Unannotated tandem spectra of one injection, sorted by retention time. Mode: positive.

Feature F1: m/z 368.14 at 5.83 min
93.03;155, 129.74;157, 170.55;131, 178.93;139, 197.89;139, 214.81;113, 232.83;131, 238.14;121, 244.99;134, 256.15;113, 287.98;136, 291.08;107, 363.81;113, 368.15;999

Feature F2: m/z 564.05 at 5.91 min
92.32;290, 104.06;263, 124.06;274, 146.91;999, 146.93;269, 183.99;892, 287.04;269, 359.09;677, 361.13;274, 361.91;290, 381.07;719, 432.01;295, 505.00;618, 507.01;274

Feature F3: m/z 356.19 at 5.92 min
106.04;346, 130.33;491, 142.99;362, 200.04;370, 213.31;370, 213.87;370, 299.76;379, 334.99;395, 338.19;572, 339.20;395, 354.16;346, 356.19;999, 356.24;346, 356.31;427

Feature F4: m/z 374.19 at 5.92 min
123.06;160, 124.95;195, 125.66;149, 183.05;153, 184.02;149, 203.43;174, 284.71;249, 290.77;174, 298.75;188, 311.97;210, 312.18;999, 314.75;220, 319.73;181, 374.19;316

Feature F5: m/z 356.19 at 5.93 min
72.82;178, 126.77;178, 130.96;178, 135.06;168, 137.03;185, 200.04;182, 212.82;214, 245.41;171, 248.83;171, 264.47;178, 267.79;225, 298.76;218, 356.19;999, 356.25;200

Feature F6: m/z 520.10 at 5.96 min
73.12;120, 94.47;125, 104.06;191, 133.04;110, 146.92;113, 183.99;999, 185.00;135, 208.99;127, 250.96;108, 338.16;152, 359.09;137, 395.09;137, 404.87;152, 434.99;110

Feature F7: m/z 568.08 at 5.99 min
82.46;216, 92.94;212, 104.06;284, 104.07;241, 129.42;254, 146.91;673, 183.99;999, 194.94;212, 203.08;212, 267.52;203, 384.63;224, 408.97;199, 412.65;203, 469.15;334

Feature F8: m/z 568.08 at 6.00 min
49.28;116, 67.26;120, 91.01;104, 110.49;109, 155.69;127, 175.07;132, 183.99;999, 270.45;114, 304.10;114, 323.00;116, 419.65;111, 421.78;120, 484.57;120, 507.00;170

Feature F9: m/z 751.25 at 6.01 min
109.51;97, 112.85;106, 113.88;102, 155.02;91, 168.00;74, 183.99;999, 279.14;122, 436.98;101, 461.79;102, 556.74;94, 563.28;117, 564.29;114, 609.48;111, 751.24;78

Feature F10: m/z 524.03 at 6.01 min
59.30;379, 93.03;356, 143.02;386, 147.05;431, 163.93;379, 172.94;348, 183.53;371, 183.99;999, 201.07;371, 336.94;348, 361.10;568, 362.11;379, 481.02;749, 497.71;477

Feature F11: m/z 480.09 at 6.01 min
58.99;216, 68.15;208, 111.07;260, 159.46;192, 172.95;196, 183.99;667, 235.10;196, 287.89;212, 337.11;204, 339.13;999, 340.13;232, 340.15;204, 368.03;204, 409.13;244

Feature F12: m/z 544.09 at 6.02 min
75.61;92, 86.72;83, 104.07;90, 146.91;92, 160.97;90, 167.91;99, 183.99;999, 254.52;94, 290.77;85, 312.81;99, 337.11;126, 395.29;119, 421.09;98, 544.08;116

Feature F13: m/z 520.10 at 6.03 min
80.96;146, 87.48;141, 114.65;149, 131.72;138, 162.94;144, 183.99;999, 184.01;226, 195.01;146, 252.96;149, 312.33;182, 321.31;164, 360.66;141, 378.24;144, 476.00;155

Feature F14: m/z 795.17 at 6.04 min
101.01;371, 104.06;424, 121.65;380, 146.92;362, 157.62;389, 178.04;389, 183.99;999, 240.13;292, 266.96;371, 540.15;362, 627.40;362, 691.79;433, 712.37;424, 795.18;583

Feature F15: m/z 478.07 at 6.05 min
133.04;473, 177.08;412, 195.91;359, 250.06;359, 260.02;389, 285.61;374, 337.12;999, 338.13;458, 339.14;465, 340.14;519, 355.66;374, 364.70;404, 364.97;381, 394.77;427

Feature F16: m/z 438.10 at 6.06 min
173.00;173, 176.03;190, 185.00;186, 210.09;293, 223.96;196, 227.11;163, 241.03;203, 266.16;999, 267.17;286, 297.72;160, 310.22;156, 310.28;210, 390.97;193, 438.06;193

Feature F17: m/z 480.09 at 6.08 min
124.95;345, 136.97;323, 160.04;353, 167.07;360, 183.99;441, 193.07;345, 208.73;367, 247.15;323, 265.13;661, 286.06;375, 306.14;573, 339.13;999, 355.52;330, 395.11;330

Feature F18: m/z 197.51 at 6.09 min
121.11;329, 138.90;610, 147.00;349, 152.35;355, 156.01;999, 156.47;329, 156.89;463, 165.02;603, 165.51;362, 174.89;912, 176.90;355, 177.00;972, 177.51;375, 193.01;402

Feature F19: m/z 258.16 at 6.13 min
46.19;341, 46.23;390, 102.89;390, 120.88;357, 126.98;357, 151.30;357, 184.99;430, 198.82;999, 199.83;382, 210.83;366, 216.85;463, 252.83;430, 254.83;374, 256.18;357

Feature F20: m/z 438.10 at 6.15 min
119.88;75, 154.94;136, 180.87;72, 196.41;75, 207.01;80, 245.04;75, 264.16;70, 266.16;999, 268.16;130, 268.88;81, 284.16;180, 337.23;73, 368.11;66, 438.01;73

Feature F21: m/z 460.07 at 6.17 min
210.38;495, 231.51;546, 239.03;428, 248.02;411, 261.03;395, 282.49;403, 294.99;420, 346.48;487, 370.71;420, 373.10;428, 389.06;403, 403.24;428, 408.97;437, 417.05;999

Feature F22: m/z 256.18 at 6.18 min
129.00;220, 136.87;255, 139.99;225, 148.89;240, 168.21;225, 184.00;295, 216.84;320, 231.82;240, 234.84;410, 236.82;215, 252.84;260, 256.09;285, 256.18;999, 256.23;275

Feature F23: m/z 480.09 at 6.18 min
104.06;299, 107.04;266, 109.05;315, 197.61;299, 198.96;261, 205.11;266, 292.47;342, 313.14;282, 324.43;326, 339.13;999, 339.73;277, 370.94;375, 380.91;299, 421.01;413

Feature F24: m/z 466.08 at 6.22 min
46.08;522, 104.06;733, 109.02;644, 121.05;588, 135.05;999, 186.85;644, 193.85;666, 274.75;566, 297.97;566, 308.78;555, 326.15;544, 360.69;533, 425.63;577, 434.05;611

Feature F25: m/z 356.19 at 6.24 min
88.62;308, 106.04;424, 111.46;314, 140.08;308, 144.92;308, 178.92;366, 212.13;424, 230.82;325, 279.80;354, 297.75;320, 311.19;308, 340.20;366, 354.17;964, 356.19;999

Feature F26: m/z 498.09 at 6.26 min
46.99;141, 57.03;155, 104.06;146, 106.00;138, 124.94;163, 183.99;999, 201.41;146, 263.03;177, 313.13;189, 314.14;144, 385.78;166, 478.11;203, 484.67;166, 496.38;146

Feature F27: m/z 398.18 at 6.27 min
54.14;236, 138.47;254, 183.99;377, 187.77;322, 198.90;245, 208.40;272, 246.53;254, 315.06;268, 336.17;826, 338.19;999, 339.19;304, 382.14;295, 396.16;563, 398.18;500

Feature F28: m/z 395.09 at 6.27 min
90.39;770, 105.02;835, 165.47;753, 179.02;884, 186.96;753, 230.96;868, 282.20;950, 309.68;999, 315.00;835, 318.79;901, 320.24;770, 329.73;770, 367.08;852, 395.01;786

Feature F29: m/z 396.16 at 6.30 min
62.35;223, 102.04;223, 138.47;219, 187.05;264, 197.05;231, 225.91;227, 247.03;206, 286.06;227, 312.92;206, 315.08;202, 326.29;260, 334.07;272, 348.74;235, 396.16;999

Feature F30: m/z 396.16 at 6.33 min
78.91;109, 125.93;82, 151.28;100, 183.03;102, 233.68;129, 248.03;87, 257.03;105, 283.82;82, 294.74;93, 296.16;151, 338.73;84, 354.15;85, 360.84;82, 396.16;999

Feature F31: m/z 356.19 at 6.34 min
93.03;316, 106.04;388, 126.03;300, 129.02;269, 181.03;274, 201.36;269, 253.05;280, 256.97;274, 312.18;481, 320.73;310, 339.18;393, 340.19;342, 346.69;274, 356.19;999

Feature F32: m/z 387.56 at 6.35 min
104.06;558, 109.01;581, 172.95;662, 181.93;534, 254.93;523, 282.81;511, 293.03;604, 304.97;604, 307.47;593, 328.74;604, 331.70;674, 341.03;999, 346.47;639, 386.01;534

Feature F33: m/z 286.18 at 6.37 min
48.17;205, 108.27;213, 138.47;188, 150.94;237, 157.46;229, 176.93;184, 232.83;221, 243.84;184, 246.95;192, 253.97;188, 268.18;434, 281.12;221, 284.21;217, 286.18;999

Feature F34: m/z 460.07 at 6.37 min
104.06;462, 169.90;356, 176.91;999, 183.28;356, 253.53;401, 256.16;469, 282.77;394, 286.07;356, 356.20;605, 357.20;386, 363.84;356, 399.06;386, 402.98;363, 417.04;939

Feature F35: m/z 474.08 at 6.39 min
51.45;404, 133.03;389, 145.94;587, 156.70;444, 185.00;420, 206.97;420, 228.92;404, 236.04;428, 248.99;357, 252.04;500, 299.85;341, 404.97;404, 431.05;999, 432.12;404

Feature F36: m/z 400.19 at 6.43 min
136.87;243, 260.56;280, 267.53;373, 271.96;238, 293.92;238, 320.74;342, 336.04;274, 338.18;896, 339.19;554, 366.98;259, 368.73;300, 383.15;248, 383.20;368, 400.19;999

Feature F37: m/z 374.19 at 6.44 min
122.71;240, 123.03;263, 234.99;269, 268.18;269, 269.16;286, 275.00;263, 312.18;999, 313.19;479, 318.71;292, 324.18;380, 331.76;304, 355.79;315, 356.18;269, 374.19;298

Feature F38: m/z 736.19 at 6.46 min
97.02;134, 98.00;129, 119.03;149, 121.05;149, 137.99;142, 183.99;288, 293.15;174, 359.09;999, 360.10;475, 378.10;405, 379.10;214, 395.97;129, 420.98;134, 595.23;157

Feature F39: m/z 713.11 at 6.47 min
87.21;385, 113.01;335, 183.99;735, 320.04;342, 339.13;899, 405.99;335, 429.54;314, 430.62;350, 496.15;414, 528.57;328, 573.63;428, 661.18;335, 712.98;392, 713.12;999

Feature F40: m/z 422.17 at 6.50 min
104.06;142, 124.94;119, 138.46;175, 150.46;145, 180.42;155, 186.03;135, 198.78;137, 219.11;119, 252.04;119, 269.54;140, 288.46;191, 314.14;119, 421.97;125, 422.17;999

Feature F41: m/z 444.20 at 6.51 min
104.06;215, 126.34;246, 128.84;198, 149.97;177, 152.00;212, 164.33;180, 211.93;177, 295.32;191, 302.06;205, 338.25;177, 339.64;180, 382.19;971, 382.84;205, 444.20;999

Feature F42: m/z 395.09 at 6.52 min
99.00;580, 182.96;612, 206.40;516, 215.49;741, 231.95;516, 237.11;516, 242.53;580, 296.88;752, 301.00;999, 306.36;601, 345.87;548, 350.19;526, 368.72;516, 386.09;956

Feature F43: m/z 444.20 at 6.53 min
89.16;149, 121.02;207, 159.46;163, 172.87;151, 257.59;181, 266.82;149, 269.55;172, 272.03;163, 293.34;166, 297.33;154, 342.85;154, 382.19;999, 383.21;184, 444.20;894

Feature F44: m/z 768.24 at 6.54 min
46.72;134, 54.24;128, 107.75;186, 111.78;151, 137.48;119, 142.37;122, 149.06;131, 183.99;999, 185.00;163, 417.03;136, 466.98;157, 714.18;142, 768.13;171, 768.24;122

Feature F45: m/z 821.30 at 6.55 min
48.02;100, 53.25;106, 86.35;106, 168.00;94, 183.14;92, 183.99;999, 184.99;215, 204.01;92, 285.10;92, 476.08;81, 526.12;90, 597.10;140, 760.27;90, 821.42;83

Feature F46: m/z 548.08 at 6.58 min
105.03;122, 167.06;215, 229.04;144, 292.04;130, 333.13;234, 346.03;133, 351.13;135, 352.13;170, 364.73;128, 376.15;473, 407.08;128, 407.13;999, 408.13;313, 409.13;125

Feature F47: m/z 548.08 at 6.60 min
98.94;453, 149.07;326, 168.02;333, 183.99;999, 297.50;346, 333.13;453, 335.51;360, 351.13;586, 381.84;366, 407.13;959, 425.13;340, 474.99;360, 498.60;366, 522.87;346

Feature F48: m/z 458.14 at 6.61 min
117.04;324, 126.97;285, 164.75;318, 172.05;305, 252.03;363, 265.03;324, 284.09;285, 286.07;999, 342.10;967, 342.72;292, 359.70;311, 366.70;292, 371.08;318, 417.04;305

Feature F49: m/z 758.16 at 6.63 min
70.63;335, 163.94;455, 165.99;367, 176.92;272, 183.99;999, 184.99;405, 186.02;303, 413.10;291, 548.07;278, 577.28;500, 578.29;322, 617.19;367, 715.14;303, 758.16;961

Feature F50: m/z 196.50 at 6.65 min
101.72;317, 116.91;310, 136.93;372, 138.89;338, 138.91;365, 140.97;344, 141.72;386, 144.90;455, 146.43;344, 156.04;324, 156.89;999, 165.01;407, 174.89;758, 176.99;351

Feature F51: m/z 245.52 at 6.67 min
51.62;590, 56.79;419, 65.70;428, 68.09;447, 97.95;542, 106.03;533, 134.99;999, 154.88;457, 158.99;552, 186.82;476, 191.86;476, 194.89;466, 212.05;485, 213.33;514

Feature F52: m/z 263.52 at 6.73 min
91.26;829, 118.87;999, 131.93;697, 136.87;924, 162.97;773, 165.38;867, 168.92;942, 175.00;942, 190.87;999, 200.83;716, 205.02;848, 217.44;791, 240.80;867, 255.84;829

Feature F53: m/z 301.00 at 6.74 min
118.87;463, 129.46;505, 136.87;473, 160.99;431, 163.98;494, 164.00;641, 182.83;473, 201.35;620, 210.84;505, 212.82;999, 231.88;410, 254.80;484, 274.79;579, 290.28;410

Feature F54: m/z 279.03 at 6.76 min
54.53;411, 70.98;508, 77.27;387, 109.63;379, 120.97;395, 126.23;379, 129.47;483, 134.88;322, 148.95;999, 149.95;314, 172.88;338, 221.73;354, 248.83;491, 253.85;524

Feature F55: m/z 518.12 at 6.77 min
104.04;266, 155.03;266, 174.05;337, 180.98;284, 293.05;301, 310.37;278, 415.01;355, 421.11;307, 430.77;296, 457.06;284, 457.11;319, 459.07;999, 460.08;349, 503.60;290

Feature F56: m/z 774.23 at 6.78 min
88.52;225, 183.99;999, 207.90;220, 398.71;216, 401.03;267, 590.23;202, 661.94;202, 685.03;216, 714.18;399, 715.16;220, 716.17;253, 771.30;202, 772.15;225, 774.22;399

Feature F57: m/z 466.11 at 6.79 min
141.97;314, 207.97;279, 244.65;289, 246.63;264, 272.03;254, 280.56;309, 292.76;269, 294.18;999, 295.19;320, 304.81;254, 312.20;350, 342.06;254, 414.12;254, 450.65;299

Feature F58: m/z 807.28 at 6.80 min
71.56;166, 132.93;192, 149.49;222, 183.99;999, 184.99;192, 210.40;166, 288.11;166, 341.03;174, 402.73;163, 624.22;192, 645.42;170, 645.98;207, 671.61;170, 741.22;178

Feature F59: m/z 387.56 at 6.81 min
90.94;180, 148.95;173, 183.99;270, 235.52;209, 238.97;183, 255.03;173, 291.75;228, 301.00;186, 341.02;999, 341.19;177, 342.03;430, 342.97;196, 368.66;183, 385.11;598

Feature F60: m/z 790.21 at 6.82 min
102.47;155, 183.99;999, 185.00;191, 316.00;151, 374.06;147, 376.07;155, 391.10;159, 594.25;155, 731.17;163, 732.15;179, 765.51;155, 787.23;155, 787.28;171, 790.21;330

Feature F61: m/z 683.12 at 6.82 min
120.97;213, 183.99;727, 333.04;213, 355.02;213, 389.11;277, 395.10;252, 399.02;208, 414.12;218, 480.12;297, 499.04;252, 510.56;223, 536.07;218, 681.09;223, 683.12;999

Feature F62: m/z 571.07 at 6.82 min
163.13;362, 165.05;379, 174.39;427, 183.98;379, 187.03;370, 256.14;411, 293.04;532, 301.00;999, 302.01;459, 331.11;395, 395.08;411, 405.53;467, 417.52;564, 513.06;467

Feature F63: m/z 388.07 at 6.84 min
81.69;300, 148.96;255, 152.32;283, 176.03;261, 270.47;272, 290.76;283, 305.52;272, 308.78;355, 318.33;278, 341.02;999, 361.03;261, 386.11;283, 386.23;444, 388.07;855

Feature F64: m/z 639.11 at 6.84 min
55.02;206, 183.99;437, 279.08;180, 301.00;197, 314.81;274, 350.10;180, 355.17;184, 364.96;189, 406.03;184, 480.52;184, 554.96;193, 576.05;189, 637.03;193, 639.11;999

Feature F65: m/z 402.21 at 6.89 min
101.99;122, 129.64;102, 150.05;106, 157.46;108, 183.99;110, 240.80;120, 260.56;106, 338.19;114, 340.20;999, 341.20;108, 343.04;181, 384.26;104, 400.13;106, 402.21;742

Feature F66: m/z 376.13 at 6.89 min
108.24;593, 115.65;615, 127.05;648, 138.54;560, 183.99;999, 269.97;549, 298.77;637, 339.08;549, 357.46;560, 374.00;593, 374.07;779, 374.19;626, 376.06;900, 376.16;604

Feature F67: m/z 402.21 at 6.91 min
81.15;219, 117.03;212, 164.47;205, 183.99;302, 295.73;191, 313.74;191, 319.73;191, 340.20;420, 341.21;475, 343.04;288, 344.04;191, 384.20;347, 399.12;187, 402.21;999

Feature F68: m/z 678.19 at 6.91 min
63.70;150, 97.02;198, 104.06;167, 137.13;146, 167.69;167, 183.99;999, 237.99;150, 239.01;188, 335.03;146, 345.76;157, 454.08;150, 525.06;153, 564.52;160, 580.96;150

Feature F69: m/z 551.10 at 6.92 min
130.77;162, 130.96;189, 183.99;209, 262.03;186, 283.07;179, 300.15;165, 317.03;165, 320.72;196, 336.30;203, 338.18;162, 415.13;209, 459.59;192, 522.84;186, 551.10;999

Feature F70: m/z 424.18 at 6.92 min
130.88;500, 165.99;443, 179.34;443, 200.99;519, 205.03;415, 226.53;481, 228.54;434, 273.11;443, 310.02;443, 320.72;424, 355.12;424, 365.00;443, 376.48;462, 424.18;999

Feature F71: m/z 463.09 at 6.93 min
143.86;177, 148.76;218, 203.07;184, 214.96;184, 220.89;218, 257.52;191, 283.04;201, 294.18;314, 312.18;518, 321.11;177, 349.04;191, 401.70;191, 409.25;181, 463.09;999

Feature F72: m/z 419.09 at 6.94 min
158.97;197, 169.85;186, 183.99;190, 206.02;183, 245.03;197, 248.03;197, 252.03;208, 254.00;179, 261.03;179, 275.03;208, 277.37;179, 280.74;179, 362.05;208, 419.08;999

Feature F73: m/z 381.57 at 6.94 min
119.03;714, 133.04;714, 137.08;585, 159.05;628, 194.02;685, 261.04;599, 262.52;771, 267.04;999, 286.81;671, 295.80;585, 309.52;714, 341.02;742, 343.04;671, 369.09;657

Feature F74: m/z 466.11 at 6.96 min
111.06;177, 119.03;194, 257.91;177, 264.16;184, 284.10;177, 294.18;999, 294.99;187, 295.19;305, 313.18;257, 367.05;215, 392.11;198, 449.63;184, 463.09;777, 464.10;284

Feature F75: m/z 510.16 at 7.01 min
56.94;412, 104.06;999, 104.08;364, 124.95;351, 155.95;317, 239.93;310, 260.99;310, 271.15;412, 294.98;297, 344.64;364, 382.59;283, 434.62;364, 493.30;304, 508.14;506

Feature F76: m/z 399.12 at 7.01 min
71.41;360, 98.93;338, 121.01;338, 131.92;345, 136.87;419, 142.06;367, 190.94;330, 196.92;448, 232.83;448, 255.88;338, 287.76;360, 359.72;404, 399.13;999, 399.18;375

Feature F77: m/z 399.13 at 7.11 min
109.59;540, 115.02;441, 129.46;495, 131.40;432, 152.98;549, 158.97;432, 181.92;441, 214.92;459, 229.05;522, 230.90;531, 274.76;450, 321.71;504, 323.98;468, 399.13;999

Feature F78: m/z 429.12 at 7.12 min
60.10;246, 150.46;220, 162.94;224, 183.83;211, 223.00;220, 254.04;287, 262.53;251, 296.06;220, 311.15;864, 312.15;322, 352.69;242, 352.96;242, 358.56;211, 429.12;999

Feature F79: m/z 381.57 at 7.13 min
120.46;416, 124.94;304, 148.95;323, 150.47;360, 158.98;348, 166.75;316, 219.94;310, 238.04;360, 248.04;360, 249.01;434, 268.07;354, 280.27;304, 293.07;304, 341.02;999

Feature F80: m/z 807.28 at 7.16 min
55.21;86, 124.95;173, 172.11;88, 177.00;78, 183.99;999, 184.63;108, 290.15;84, 313.14;97, 326.95;80, 347.42;80, 348.03;108, 623.22;160, 623.28;91, 805.25;95

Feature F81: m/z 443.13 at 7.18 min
154.87;191, 183.99;272, 208.04;176, 213.89;195, 243.23;228, 247.02;213, 254.54;191, 262.54;195, 341.02;180, 342.07;176, 364.01;224, 380.91;202, 382.06;169, 443.13;999

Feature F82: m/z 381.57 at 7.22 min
54.82;462, 104.06;564, 180.97;416, 184.00;444, 186.91;527, 233.49;555, 267.07;462, 288.13;426, 324.21;537, 341.02;999, 359.71;435, 372.19;481, 373.58;657, 374.10;435

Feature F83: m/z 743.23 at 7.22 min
49.08;126, 87.03;118, 178.77;106, 183.99;999, 185.00;141, 193.11;106, 361.09;158, 361.11;133, 393.08;106, 490.67;106, 563.40;104, 599.23;112, 619.06;124, 703.15;135

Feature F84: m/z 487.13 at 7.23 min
54.27;236, 131.02;209, 204.44;209, 252.53;213, 255.48;223, 319.05;227, 332.72;232, 398.55;263, 400.99;286, 415.04;200, 418.98;204, 447.67;218, 487.13;999, 487.21;209

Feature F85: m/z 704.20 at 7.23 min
61.17;124, 103.52;129, 117.43;117, 180.92;120, 183.99;999, 206.85;131, 226.85;227, 242.94;120, 248.99;148, 277.05;124, 281.16;122, 374.13;117, 376.08;205, 701.09;136

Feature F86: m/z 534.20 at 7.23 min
108.30;379, 134.94;387, 140.90;387, 183.99;354, 190.04;354, 210.87;354, 256.14;999, 257.01;370, 278.05;370, 333.97;419, 338.75;354, 349.97;362, 458.11;370, 531.14;806

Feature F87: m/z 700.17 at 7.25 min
59.73;232, 83.52;351, 143.23;252, 146.91;480, 183.99;999, 207.00;218, 335.11;267, 495.23;223, 500.53;252, 518.19;480, 523.59;267, 557.24;257, 585.47;277, 641.14;297

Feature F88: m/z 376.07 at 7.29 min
83.10;504, 121.46;469, 124.94;469, 162.94;460, 183.99;999, 204.00;721, 204.85;547, 250.15;521, 264.00;478, 267.03;460, 307.05;469, 316.08;556, 332.73;487, 376.07;878

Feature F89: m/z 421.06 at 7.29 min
124.94;374, 152.99;561, 240.79;380, 260.02;348, 266.55;367, 280.03;348, 310.04;367, 361.38;367, 389.64;361, 408.66;348, 419.08;425, 419.12;400, 421.06;999, 421.14;477

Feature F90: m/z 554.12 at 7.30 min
186.03;547, 268.98;400, 274.04;530, 279.85;530, 298.97;417, 387.56;695, 388.06;452, 447.08;408, 470.96;469, 492.56;400, 539.23;538, 552.15;400, 553.99;599, 554.11;999

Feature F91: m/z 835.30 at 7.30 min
66.74;117, 98.94;103, 183.60;98, 183.99;999, 204.00;105, 244.88;108, 290.10;98, 302.07;108, 484.96;101, 576.27;108, 577.60;105, 806.33;105, 832.06;137, 835.30;134

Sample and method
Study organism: Bryozoans and Tunicates
Instrument: maXis
Preparation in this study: Extracted with ethyl acetate and methanol; UPLC-MS/MS on a Bruker maXis qTOF.
Study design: Benthic interaction samples (mostly bryozoans and tunicates) were collected from ARMS plates in Moorea.
Setting: ARMS plates, Moorea, Pacific Ocean
Extract: ethyl acetate and methanol
Method: UPLC-MS/MS qTOF maXis
Study: Moorea Interactions 2014 UPLC-MS/MS qTOF Maxis
